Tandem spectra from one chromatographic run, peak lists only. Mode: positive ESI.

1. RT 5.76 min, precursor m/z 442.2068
data = {91.057: 6, 105.034: 6, 109.114: 6, 129.090: 5, 156.055: 7, 159.133: 8, 163.077: 6, 166.033: 6, 166.128: 8, 168.043: 6, 169.070: 7, 171.055: 6, 202.050: 6, 204.115: 8, 231.052: 8, 243.143: 6, 251.074: 6, 261.206: 7, 279.100: 8, 285.106: 6, 344.158: 6, 344.211: 6, 365.135: 100, 366.142: 33, 426.191: 6, 427.116: 10, 427.182: 6, 440.191: 11}

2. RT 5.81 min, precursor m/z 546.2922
data = {122.059: 6, 134.062: 6, 144.046: 8, 161.095: 7, 180.100: 7, 180.146: 7, 184.132: 6, 202.120: 8, 244.126: 6, 266.020: 8, 269.153: 6, 286.139: 7, 287.162: 15, 288.163: 11, 298.188: 6, 301.177: 12, 403.778: 7, 446.188: 12, 446.216: 7, 458.198: 7, 460.220: 9, 461.218: 19, 464.210: 81, 465.211: 33, 466.218: 12, 543.217: 7, 544.301: 10, 546.284: 100}

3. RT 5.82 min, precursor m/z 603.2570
data = {163.079: 9, 186.089: 9, 199.057: 10, 199.111: 11, 220.080: 10, 227.007: 10, 232.094: 9, 237.998: 12, 251.895: 11, 256.142: 10, 257.306: 18, 258.276: 28, 263.087: 11, 276.155: 10, 317.195: 12, 365.136: 16, 366.144: 13, 397.178: 10, 398.131: 10, 400.091: 10, 444.115: 10, 514.287: 10, 536.249: 11, 540.308: 11, 546.976: 10, 584.281: 11, 601.267: 12, 603.250: 100}

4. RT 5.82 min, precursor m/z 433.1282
data = {105.033: 6, 121.102: 6, 122.056: 6, 122.107: 6, 143.092: 7, 157.098: 6, 159.116: 7, 163.018: 6, 163.076: 8, 168.052: 11, 178.079: 13, 191.033: 6, 194.068: 7, 207.083: 6, 208.075: 10, 245.156: 7, 256.085: 7, 257.172: 6, 258.202: 9, 301.114: 7, 305.042: 6, 307.116: 6, 363.686: 7, 365.136: 100, 366.144: 40, 370.224: 7, 396.195: 7, 430.220: 6}

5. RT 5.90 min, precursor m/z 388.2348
data = {97.009: 29, 105.039: 23, 147.119: 24, 162.041: 25, 163.013: 25, 168.078: 24, 178.079: 24, 180.058: 25, 188.107: 30, 194.068: 49, 198.136: 29, 210.136: 23, 211.150: 24, 228.139: 28, 230.124: 25, 239.067: 26, 247.091: 24, 256.174: 24, 269.884: 28, 302.149: 27, 324.678: 25, 325.087: 28, 338.157: 24, 340.174: 34, 344.219: 25, 353.110: 26, 358.184: 41, 388.234: 100}

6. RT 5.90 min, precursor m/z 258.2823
data = {45.907: 9, 91.054: 6, 105.035: 16, 106.041: 8, 123.112: 6, 134.980: 6, 140.946: 6, 189.163: 6, 214.946: 10, 216.092: 7, 227.016: 8, 239.007: 5, 240.281: 8, 256.266: 11, 256.301: 21, 258.282: 100}

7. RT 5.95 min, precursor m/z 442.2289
data = {98.097: 5, 140.056: 4, 161.067: 4, 163.077: 12, 168.098: 4, 169.051: 4, 174.093: 4, 188.005: 5, 195.960: 5, 203.084: 4, 203.132: 4, 216.079: 4, 226.958: 4, 235.075: 4, 256.132: 5, 263.084: 5, 309.024: 4, 310.106: 4, 327.149: 4, 336.149: 5, 345.906: 4, 362.131: 4, 365.137: 100, 366.139: 21, 367.142: 4, 373.182: 4, 389.221: 4, 404.215: 4}

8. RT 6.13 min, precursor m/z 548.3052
data = {117.064: 9, 159.116: 9, 220.077: 9, 222.045: 9, 238.088: 20, 273.179: 8, 287.160: 9, 292.154: 10, 299.158: 9, 335.106: 9, 366.161: 9, 375.200: 8, 378.135: 9, 402.202: 13, 415.134: 11, 442.186: 10, 451.242: 9, 461.218: 8, 464.207: 100, 465.209: 22, 466.217: 11, 484.790: 9, 516.293: 10, 520.288: 12, 545.319: 11, 546.254: 10, 546.318: 34, 548.304: 78}

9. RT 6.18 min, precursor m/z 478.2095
data = {105.065: 6, 111.090: 9, 137.053: 6, 150.053: 7, 154.031: 6, 155.090: 5, 189.102: 6, 192.088: 7, 202.126: 6, 208.087: 6, 234.090: 5, 258.156: 6, 276.086: 8, 288.680: 7, 290.116: 5, 291.154: 9, 296.161: 6, 317.198: 6, 318.114: 12, 365.107: 7, 370.830: 6, 399.065: 6, 401.147: 6, 416.189: 6, 419.024: 6, 444.080: 6, 460.199: 15, 478.206: 100}

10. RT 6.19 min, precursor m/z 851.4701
data = {97.009: 16, 117.071: 13, 150.094: 12, 163.069: 13, 203.104: 11, 216.153: 11, 222.086: 11, 223.081: 13, 223.105: 12, 226.954: 12, 234.090: 10, 245.078: 10, 262.130: 10, 302.185: 12, 389.234: 11, 409.257: 11, 415.252: 11, 428.222: 11, 460.197: 16, 462.203: 12, 464.204: 12, 548.211: 11, 548.313: 16, 699.336: 11, 831.436: 11, 849.442: 11, 849.510: 14, 851.469: 100}

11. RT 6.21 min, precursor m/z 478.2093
data = {122.034: 3, 135.047: 3, 151.113: 3, 156.055: 3, 188.101: 3, 197.058: 3, 202.122: 6, 211.034: 3, 219.104: 6, 224.152: 4, 230.178: 3, 242.074: 3, 263.062: 4, 272.131: 3, 287.165: 5, 318.116: 10, 336.113: 4, 349.697: 3, 370.695: 4, 380.226: 4, 386.659: 3, 398.250: 3, 399.229: 5, 424.210: 3, 460.192: 16, 461.200: 8, 463.174: 4, 478.206: 100}

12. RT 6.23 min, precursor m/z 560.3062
data = {148.084: 6, 149.079: 7, 162.064: 6, 168.048: 9, 179.081: 7, 188.101: 9, 202.122: 31, 203.128: 10, 204.126: 8, 205.111: 8, 214.923: 6, 215.749: 6, 229.115: 10, 236.140: 7, 239.099: 6, 278.910: 8, 300.154: 14, 301.180: 10, 348.127: 8, 382.240: 6, 387.218: 6, 438.439: 8, 443.023: 7, 478.221: 79, 479.224: 28, 492.899: 7, 544.301: 9, 560.302: 100}

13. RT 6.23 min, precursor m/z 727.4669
data = {156.082: 10, 163.117: 10, 166.076: 8, 174.080: 8, 198.050: 8, 202.166: 9, 249.122: 10, 258.139: 8, 280.095: 10, 315.205: 10, 342.207: 11, 344.863: 9, 363.181: 8, 365.134: 16, 372.230: 9, 384.208: 10, 390.212: 9, 408.276: 10, 420.213: 9, 442.730: 10, 446.204: 9, 446.241: 12, 531.209: 12, 557.268: 9, 591.894: 9, 642.629: 9, 725.363: 12, 727.459: 100}

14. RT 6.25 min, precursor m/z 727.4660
data = {151.970: 7, 183.105: 7, 207.037: 7, 209.818: 8, 277.115: 7, 289.126: 7, 303.160: 7, 319.138: 8, 337.102: 12, 338.067: 7, 365.135: 7, 416.228: 7, 432.190: 7, 437.140: 7, 439.223: 7, 449.215: 7, 451.732: 7, 455.271: 8, 469.268: 8, 513.213: 7, 514.106: 7, 522.779: 7, 612.291: 7, 711.610: 9, 724.837: 8, 725.356: 9, 725.507: 7, 727.459: 100}

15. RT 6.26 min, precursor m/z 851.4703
data = {109.064: 10, 119.091: 13, 161.092: 11, 190.077: 13, 201.078: 10, 211.031: 12, 226.948: 10, 233.156: 10, 257.187: 10, 258.155: 12, 296.160: 11, 301.174: 11, 338.067: 11, 338.199: 11, 366.858: 10, 388.723: 11, 398.222: 17, 414.199: 15, 446.224: 15, 447.234: 21, 451.242: 15, 458.100: 14, 612.769: 11, 687.424: 11, 839.424: 13, 849.390: 11, 849.461: 12, 851.466: 100}

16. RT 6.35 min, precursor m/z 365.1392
data = {99.026: 4, 107.086: 4, 135.983: 4, 159.078: 4, 176.063: 4, 199.147: 4, 206.894: 4, 224.146: 4, 226.953: 4, 231.173: 4, 232.937: 4, 243.094: 4, 245.081: 3, 262.059: 4, 276.213: 6, 286.316: 5, 291.177: 3, 295.164: 4, 297.120: 4, 300.060: 4, 327.204: 7, 337.128: 3, 345.214: 4, 360.879: 4, 362.234: 3, 363.167: 4, 363.215: 24, 365.135: 100}

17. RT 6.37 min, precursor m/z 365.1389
data = {138.026: 4, 140.917: 4, 156.043: 4, 158.966: 7, 166.071: 4, 193.107: 5, 209.087: 4, 226.948: 8, 244.175: 3, 251.131: 5, 252.906: 4, 261.186: 6, 274.939: 4, 276.205: 5, 286.089: 5, 286.316: 10, 289.096: 3, 290.841: 5, 293.157: 4, 301.068: 4, 315.244: 4, 322.097: 4, 331.230: 4, 335.773: 3, 346.833: 5, 363.143: 5, 363.214: 12, 365.136: 100}

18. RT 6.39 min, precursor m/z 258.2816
data = {67.072: 8, 110.114: 7, 111.079: 7, 133.102: 7, 151.059: 5, 151.113: 6, 179.985: 5, 184.064: 6, 189.162: 11, 194.087: 8, 218.118: 6, 218.980: 6, 220.083: 6, 221.002: 6, 238.200: 6, 256.268: 4, 256.301: 4, 258.281: 100}

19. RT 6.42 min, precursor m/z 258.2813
data = {73.002: 5, 105.073: 6, 117.066: 6, 121.101: 6, 121.966: 5, 133.045: 5, 141.994: 5, 147.122: 5, 151.108: 6, 152.053: 12, 158.111: 6, 162.965: 7, 166.064: 7, 179.951: 6, 184.856: 6, 189.168: 5, 201.183: 5, 210.058: 6, 211.028: 7, 218.077: 9, 224.072: 7, 225.023: 6, 230.988: 5, 236.086: 6, 254.841: 5, 256.264: 11, 256.298: 11, 258.279: 100}

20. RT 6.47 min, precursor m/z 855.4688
data = {125.038: 6, 156.147: 6, 187.118: 6, 202.121: 10, 232.149: 10, 300.133: 6, 303.130: 7, 380.209: 6, 382.244: 6, 383.180: 6, 398.220: 7, 404.225: 6, 414.257: 12, 430.205: 6, 446.232: 8, 464.190: 19, 465.196: 12, 480.223: 26, 695.354: 8, 723.361: 6, 837.470: 9, 838.455: 8, 839.462: 7, 843.435: 7, 851.470: 27, 852.467: 23, 853.470: 48, 855.460: 100}

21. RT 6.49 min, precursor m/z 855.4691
data = {202.121: 3, 234.093: 5, 370.230: 3, 382.244: 3, 386.239: 3, 388.240: 3, 398.230: 5, 414.217: 3, 414.264: 6, 416.232: 3, 430.198: 3, 430.229: 4, 448.242: 3, 464.197: 5, 465.192: 3, 466.195: 3, 479.218: 3, 480.221: 3, 541.281: 3, 700.338: 3, 771.437: 3, 799.475: 3, 837.445: 3, 851.469: 18, 852.397: 3, 852.469: 24, 853.472: 22, 855.463: 100}

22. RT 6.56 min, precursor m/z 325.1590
data = {112.078: 8, 115.075: 9, 115.947: 7, 136.116: 7, 141.066: 7, 160.921: 7, 166.996: 8, 167.990: 7, 171.061: 10, 173.134: 7, 180.067: 16, 187.128: 7, 188.951: 7, 197.077: 7, 228.190: 9, 247.138: 8, 253.106: 8, 267.210: 11, 267.275: 7, 268.212: 9, 269.185: 8, 282.268: 9, 283.128: 9, 284.113: 7, 285.150: 7, 286.274: 8, 294.281: 7, 325.157: 100}

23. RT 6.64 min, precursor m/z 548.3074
data = {125.061: 9, 149.028: 9, 161.060: 9, 194.063: 10, 202.120: 19, 206.088: 10, 208.081: 9, 247.214: 9, 255.140: 9, 283.166: 9, 301.180: 13, 335.114: 13, 349.135: 12, 358.166: 9, 359.199: 9, 438.203: 10, 444.047: 10, 446.191: 14, 464.246: 10, 465.379: 9, 468.075: 10, 479.215: 11, 481.789: 12, 501.104: 9, 503.088: 10, 526.016: 10, 531.292: 9, 548.299: 100}

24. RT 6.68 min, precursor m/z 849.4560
data = {126.091: 9, 133.102: 11, 159.083: 8, 203.132: 8, 205.151: 9, 230.118: 8, 250.148: 8, 257.131: 9, 257.193: 9, 260.059: 8, 282.184: 8, 289.167: 8, 356.206: 9, 390.207: 17, 394.231: 8, 394.259: 17, 400.258: 8, 404.227: 14, 410.242: 8, 413.246: 10, 422.244: 14, 444.209: 8, 444.230: 9, 460.194: 8, 642.827: 9, 790.461: 8, 812.482: 8, 849.450: 100}

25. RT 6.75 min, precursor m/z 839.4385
data = {201.132: 9, 206.125: 10, 219.123: 8, 226.950: 17, 276.235: 9, 304.130: 11, 318.110: 11, 339.116: 9, 372.242: 14, 380.229: 13, 385.212: 8, 390.218: 9, 398.231: 18, 399.228: 14, 408.205: 9, 428.233: 10, 464.188: 11, 465.188: 11, 734.419: 8, 786.216: 10, 823.431: 15, 825.410: 8, 831.465: 9, 835.411: 11, 835.579: 9, 836.445: 14, 837.444: 14, 839.434: 100}

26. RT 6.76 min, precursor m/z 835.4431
data = {121.104: 45, 131.088: 41, 139.074: 35, 153.062: 35, 159.108: 47, 161.090: 39, 168.052: 40, 197.080: 36, 202.119: 39, 210.122: 57, 211.057: 37, 228.142: 38, 230.115: 40, 234.096: 41, 287.159: 55, 318.112: 46, 376.243: 43, 398.232: 100, 411.065: 39, 444.216: 37, 449.174: 39, 463.173: 36, 464.199: 60, 480.873: 39, 622.832: 40, 757.383: 47, 818.449: 36, 822.462: 39}

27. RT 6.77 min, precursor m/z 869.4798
data = {143.073: 5, 234.091: 6, 277.198: 4, 300.155: 5, 332.130: 10, 396.254: 7, 412.243: 8, 414.263: 6, 415.267: 5, 422.237: 5, 428.224: 4, 430.206: 5, 448.207: 6, 461.197: 6, 462.230: 7, 463.218: 7, 476.305: 5, 479.213: 12, 480.213: 7, 711.341: 5, 721.772: 5, 820.859: 6, 833.474: 5, 866.410: 5, 866.431: 4, 866.445: 7, 867.461: 19, 869.479: 100}

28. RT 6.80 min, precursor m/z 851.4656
data = {111.075: 10, 122.054: 11, 143.090: 11, 205.123: 11, 206.062: 12, 226.932: 11, 245.156: 12, 264.096: 11, 342.982: 11, 372.207: 12, 394.242: 16, 398.233: 14, 403.255: 10, 406.229: 14, 410.261: 12, 430.197: 13, 435.201: 15, 461.216: 12, 479.202: 11, 653.143: 11, 683.315: 10, 700.380: 15, 781.758: 10, 831.448: 13, 835.556: 11, 849.396: 18, 849.457: 37, 851.463: 100}

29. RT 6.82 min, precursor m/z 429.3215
data = {135.066: 8, 137.100: 9, 148.092: 9, 152.049: 19, 153.061: 12, 154.068: 14, 163.054: 8, 168.056: 8, 175.112: 10, 181.053: 8, 185.125: 8, 185.989: 9, 220.077: 8, 226.955: 9, 262.089: 9, 264.111: 9, 287.242: 9, 290.120: 16, 292.113: 11, 311.301: 9, 329.239: 9, 338.025: 8, 397.223: 9, 406.191: 8, 422.237: 9, 426.342: 12, 427.217: 8, 429.320: 100}

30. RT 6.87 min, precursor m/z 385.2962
data = {121.104: 10, 123.030: 8, 129.067: 6, 132.089: 9, 144.086: 8, 161.130: 8, 169.096: 9, 172.127: 10, 178.068: 8, 179.079: 7, 182.039: 7, 192.088: 9, 220.080: 7, 221.090: 8, 225.124: 7, 267.219: 8, 293.211: 7, 296.160: 7, 308.982: 10, 315.078: 7, 323.223: 8, 338.186: 13, 342.209: 7, 356.209: 8, 370.218: 11, 371.228: 8, 383.312: 7, 385.292: 100}

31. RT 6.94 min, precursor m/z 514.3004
data = {129.069: 3, 135.066: 3, 142.935: 3, 170.101: 2, 171.081: 3, 215.130: 3, 223.066: 3, 243.941: 3, 264.102: 3, 268.166: 6, 269.185: 5, 270.190: 3, 284.153: 3, 288.345: 3, 298.215: 3, 336.231: 4, 366.237: 3, 371.120: 3, 379.157: 3, 398.098: 3, 432.216: 100, 433.223: 23, 434.220: 5, 435.211: 3, 455.256: 2, 510.129: 2, 512.296: 4, 514.294: 32}

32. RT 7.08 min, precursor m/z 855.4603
data = {125.105: 12, 133.988: 13, 158.923: 11, 191.074: 13, 217.126: 12, 227.962: 11, 238.084: 13, 352.213: 14, 384.213: 12, 398.238: 14, 399.232: 34, 400.242: 12, 414.260: 15, 415.840: 11, 420.169: 15, 429.222: 11, 430.202: 20, 446.234: 21, 449.232: 15, 465.205: 13, 478.210: 17, 672.309: 13, 790.384: 11, 821.432: 15, 851.455: 23, 852.470: 25, 853.447: 77, 855.454: 100}

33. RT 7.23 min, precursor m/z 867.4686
data = {148.071: 10, 158.078: 6, 174.086: 6, 290.121: 10, 301.144: 6, 332.125: 7, 333.133: 8, 384.223: 12, 398.229: 8, 412.242: 21, 413.249: 12, 414.258: 9, 415.211: 8, 464.199: 13, 477.197: 14, 478.207: 17, 479.213: 8, 480.224: 13, 571.229: 6, 669.333: 8, 711.349: 6, 726.897: 7, 739.366: 8, 830.456: 8, 847.485: 9, 849.460: 10, 865.470: 15, 867.462: 100}

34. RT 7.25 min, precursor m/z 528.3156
data = {122.063: 11, 138.092: 8, 161.156: 10, 181.130: 9, 185.135: 6, 218.957: 7, 241.146: 7, 262.194: 7, 269.192: 8, 282.191: 11, 283.206: 7, 285.255: 7, 308.007: 7, 312.811: 7, 323.110: 7, 372.875: 6, 378.132: 7, 382.271: 10, 428.863: 8, 446.233: 100, 446.331: 6, 447.236: 31, 448.237: 6, 449.233: 8, 525.286: 7, 526.300: 15, 526.332: 6, 528.308: 60}

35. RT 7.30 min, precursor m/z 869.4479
data = {175.095: 8, 176.073: 8, 260.113: 8, 298.136: 12, 300.158: 10, 306.092: 10, 316.137: 13, 332.387: 9, 380.087: 11, 381.226: 15, 382.233: 7, 399.232: 13, 429.231: 7, 445.216: 8, 446.228: 13, 463.215: 10, 464.185: 16, 477.208: 9, 571.238: 11, 739.334: 26, 740.336: 19, 741.356: 15, 742.015: 8, 838.401: 9, 865.474: 11, 866.457: 14, 867.457: 30, 869.443: 100}

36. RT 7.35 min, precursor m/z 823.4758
data = {64.941: 8, 123.035: 10, 131.083: 9, 145.015: 9, 147.134: 12, 169.101: 8, 181.039: 8, 183.122: 8, 211.046: 8, 222.063: 7, 248.125: 8, 287.154: 8, 288.136: 7, 302.199: 7, 358.238: 8, 366.230: 8, 388.214: 8, 446.209: 7, 447.185: 8, 461.207: 7, 554.805: 8, 648.314: 8, 686.794: 8, 805.462: 8, 820.435: 8, 821.442: 13, 821.617: 8, 823.475: 100}

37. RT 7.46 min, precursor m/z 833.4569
data = {100.075: 11, 133.093: 10, 138.127: 14, 142.942: 12, 145.099: 11, 152.054: 10, 158.116: 9, 226.943: 9, 277.112: 9, 286.146: 10, 288.917: 15, 290.170: 11, 361.265: 9, 394.233: 17, 396.267: 12, 406.249: 10, 432.212: 18, 460.196: 16, 463.218: 13, 465.196: 10, 479.276: 10, 498.879: 10, 577.167: 10, 581.756: 12, 772.293: 9, 829.365: 10, 831.438: 12, 833.458: 100}

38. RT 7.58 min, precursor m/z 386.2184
data = {54.003: 5, 90.951: 4, 133.063: 4, 141.071: 4, 146.102: 5, 150.028: 7, 152.052: 9, 153.057: 8, 164.053: 4, 178.070: 18, 192.093: 4, 201.069: 4, 204.085: 8, 214.925: 4, 246.109: 4, 268.147: 4, 273.029: 10, 282.313: 4, 310.239: 4, 315.205: 4, 336.178: 8, 354.188: 62, 355.191: 16, 356.195: 8, 357.194: 6, 358.199: 4, 384.192: 4, 386.214: 100}

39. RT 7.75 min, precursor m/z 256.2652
data = {105.071: 5, 108.991: 4, 123.118: 4, 130.996: 5, 135.122: 6, 146.103: 6, 147.120: 6, 165.170: 5, 177.127: 4, 189.154: 5, 202.982: 4, 209.006: 4, 214.016: 5, 214.121: 4, 214.914: 5, 238.096: 7, 243.976: 4, 252.957: 4, 256.263: 100}

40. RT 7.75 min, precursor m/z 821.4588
data = {145.109: 6, 145.188: 7, 146.091: 6, 216.106: 6, 221.259: 6, 224.108: 7, 256.126: 7, 257.137: 6, 284.932: 8, 285.238: 7, 325.891: 6, 376.253: 6, 382.214: 6, 412.248: 6, 413.251: 6, 424.255: 6, 432.220: 9, 446.175: 11, 446.247: 7, 457.206: 7, 464.199: 6, 464.238: 6, 477.196: 7, 480.942: 8, 569.731: 7, 602.937: 8, 737.420: 7, 821.452: 100}

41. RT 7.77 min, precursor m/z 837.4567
data = {226.955: 6, 260.119: 6, 285.184: 5, 287.169: 6, 341.255: 5, 374.271: 10, 391.191: 5, 394.253: 7, 396.241: 6, 398.227: 11, 404.229: 6, 414.208: 7, 417.188: 6, 446.179: 7, 460.210: 6, 461.197: 7, 464.189: 9, 465.206: 7, 551.878: 6, 566.886: 9, 772.839: 6, 801.809: 6, 819.443: 12, 822.442: 6, 833.448: 18, 834.453: 30, 835.463: 23, 837.451: 100}

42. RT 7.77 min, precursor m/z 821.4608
data = {232.196: 9, 234.096: 11, 287.140: 9, 292.901: 9, 316.135: 9, 319.104: 10, 340.204: 10, 341.159: 10, 374.232: 9, 386.204: 10, 412.261: 10, 421.087: 11, 446.254: 9, 469.237: 9, 472.243: 9, 478.213: 14, 483.865: 11, 539.294: 10, 592.504: 10, 641.560: 11, 671.869: 9, 682.350: 9, 737.013: 9, 754.771: 9, 806.595: 9, 818.760: 9, 819.438: 9, 821.452: 100}

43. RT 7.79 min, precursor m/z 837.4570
data = {148.077: 2, 174.090: 5, 202.127: 3, 314.220: 3, 318.113: 3, 319.122: 3, 382.239: 5, 396.251: 5, 398.229: 6, 399.238: 6, 413.228: 3, 414.213: 5, 428.226: 3, 429.222: 3, 430.234: 3, 431.185: 3, 461.205: 3, 462.130: 2, 462.206: 7, 463.209: 3, 464.189: 9, 779.526: 2, 819.436: 4, 820.444: 4, 833.451: 6, 834.469: 6, 835.441: 6, 837.451: 100}

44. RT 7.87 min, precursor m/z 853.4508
data = {219.099: 10, 234.093: 14, 290.120: 16, 318.114: 24, 320.116: 8, 354.203: 9, 386.169: 7, 394.238: 7, 398.231: 20, 399.232: 8, 428.229: 10, 430.197: 9, 431.211: 9, 448.213: 7, 449.206: 7, 464.190: 19, 679.314: 9, 694.324: 7, 697.330: 24, 698.337: 7, 835.419: 7, 837.434: 7, 849.180: 8, 849.451: 8, 850.465: 11, 851.425: 10, 851.461: 13, 853.445: 100}

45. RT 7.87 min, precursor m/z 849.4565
data = {107.051: 39, 168.052: 40, 272.128: 60, 283.171: 44, 286.145: 40, 287.152: 44, 318.111: 87, 319.107: 44, 330.116: 40, 350.218: 41, 370.221: 60, 382.233: 55, 385.226: 51, 398.233: 100, 408.226: 53, 412.250: 46, 414.212: 50, 420.251: 38, 426.204: 53, 428.218: 45, 442.253: 53, 446.175: 53, 446.228: 63, 446.262: 38, 500.213: 43, 697.333: 60, 698.330: 44, 849.445: 63}

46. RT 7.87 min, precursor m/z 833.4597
data = {147.079: 23, 154.068: 24, 277.141: 25, 287.155: 57, 316.188: 24, 318.111: 53, 394.235: 29, 396.188: 28, 396.249: 28, 398.227: 64, 399.230: 24, 416.180: 28, 430.235: 26, 446.174: 29, 460.241: 26, 461.190: 25, 463.183: 32, 464.189: 100, 560.887: 24, 669.323: 30, 797.458: 24, 799.447: 34, 815.444: 32, 819.434: 25, 820.549: 25, 831.436: 23, 831.499: 24, 833.449: 58}

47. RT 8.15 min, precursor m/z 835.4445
data = {129.063: 8, 201.081: 8, 202.120: 12, 203.138: 9, 219.098: 9, 225.166: 8, 264.047: 8, 264.105: 10, 277.089: 8, 287.159: 12, 288.918: 11, 298.267: 8, 329.169: 8, 357.277: 9, 363.166: 8, 374.267: 7, 394.238: 17, 398.234: 11, 426.228: 7, 459.192: 9, 460.195: 12, 566.896: 8, 702.872: 7, 830.958: 8, 831.435: 18, 832.446: 20, 833.449: 31, 835.437: 100}

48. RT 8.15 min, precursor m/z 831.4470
data = {168.047: 37, 171.123: 43, 201.128: 43, 220.089: 43, 226.948: 43, 245.180: 38, 260.104: 38, 318.107: 52, 330.152: 38, 380.224: 47, 382.225: 38, 390.224: 62, 394.233: 100, 398.231: 74, 399.233: 39, 430.913: 43, 435.038: 38, 460.195: 52, 464.189: 48, 474.178: 37, 478.183: 54, 483.131: 38, 519.223: 37, 602.301: 37, 649.733: 43, 806.432: 40, 817.407: 75, 831.438: 95}

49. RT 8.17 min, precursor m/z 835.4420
data = {149.065: 5, 226.950: 13, 234.091: 5, 234.136: 5, 272.119: 6, 287.165: 9, 316.182: 5, 318.112: 10, 329.151: 6, 385.216: 5, 394.239: 26, 395.236: 5, 396.193: 9, 398.229: 16, 399.233: 6, 412.192: 7, 426.211: 5, 428.163: 5, 448.204: 5, 450.888: 6, 459.190: 5, 460.195: 9, 464.189: 14, 684.797: 5, 818.456: 4, 819.418: 4, 833.444: 8, 835.435: 100}

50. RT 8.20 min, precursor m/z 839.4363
data = {191.101: 5, 202.121: 9, 203.109: 4, 219.101: 4, 226.952: 7, 234.091: 3, 244.128: 6, 272.128: 5, 287.162: 9, 288.169: 5, 316.189: 4, 318.111: 8, 350.085: 6, 354.209: 4, 380.218: 4, 385.216: 3, 398.230: 24, 399.232: 9, 416.196: 3, 432.212: 4, 463.177: 3, 464.192: 9, 465.194: 5, 671.307: 4, 835.433: 15, 836.443: 17, 837.439: 14, 839.431: 100}

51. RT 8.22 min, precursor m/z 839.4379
data = {97.908: 3, 161.095: 3, 188.103: 3, 202.121: 5, 219.098: 5, 220.103: 3, 231.157: 3, 233.116: 3, 234.088: 4, 287.160: 6, 298.177: 5, 318.111: 8, 350.081: 5, 380.218: 4, 398.230: 23, 399.231: 7, 400.158: 4, 416.178: 5, 430.201: 4, 432.221: 4, 442.219: 3, 464.186: 12, 671.328: 4, 835.441: 4, 836.452: 5, 837.441: 4, 837.490: 4, 839.429: 100}

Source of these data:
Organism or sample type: Cyanobacteria
Mass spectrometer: maXis
Preparation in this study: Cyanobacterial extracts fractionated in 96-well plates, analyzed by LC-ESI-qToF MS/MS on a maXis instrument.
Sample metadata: method: LC-ESI-qToF MS/MS, maXis
Data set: Cyanobacteria
Repository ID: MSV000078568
